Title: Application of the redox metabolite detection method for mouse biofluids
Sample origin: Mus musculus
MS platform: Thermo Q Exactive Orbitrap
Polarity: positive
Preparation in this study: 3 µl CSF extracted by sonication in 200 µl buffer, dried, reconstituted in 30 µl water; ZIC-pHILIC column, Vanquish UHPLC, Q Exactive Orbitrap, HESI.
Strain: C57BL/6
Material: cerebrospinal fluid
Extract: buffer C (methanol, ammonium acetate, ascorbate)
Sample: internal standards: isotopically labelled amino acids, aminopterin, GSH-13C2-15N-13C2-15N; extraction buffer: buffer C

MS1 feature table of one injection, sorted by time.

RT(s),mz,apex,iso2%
1099,152.071,1.9e4,-
1099,832.238,1.6e4,-
1101,113.071,1.9e4,-
1101,260.912,1.9e4,-
1101,278.927,1.6e4,-
1101,201.112,1.5e4,-
1102,177.112,2.1e4,-
1102,312.891,1.7e4,-
1102,370.981,1.4e4,-
1104,157.086,2.4e4,-
1104,158.118,2.0e4,-
1104,166.107,1.9e4,-
1105,219.983,8.2e4,-
1105,277.957,3.0e4,-
1105,190.050,2.2e4,-
1105,214.180,1.8e4,-
1105,460.822,1.5e4,-
1105,210.170,1.4e4,-
1105,444.846,1.4e4,-
1105,174.947,1.4e4,-
1105,124.097,1.4e4,-
1107,155.990,2.9e4,-
1107,143.081,2.3e4,-
1107,125.060,2.2e4,-
1107,137.060,1.8e4,-
1107,111.080,1.8e4,-
1107,129.127,1.6e4,-
1107,178.969,1.6e4,-
1107,462.856,1.5e4,-
1107,155.070,1.4e4,-
1108,225.196,2.1e4,-
1108,139.087,2.0e4,-
1108,326.146,1.9e4,-
1108,133.065,1.7e4,-
1110,102.013,4.3e4,-
1110,300.923,3.8e4,-
1110,438.840,3.7e4,-
1110,219.971,2.7e4,-
1110,164.136,2.5e4,-
1110,376.900,2.3e4,-
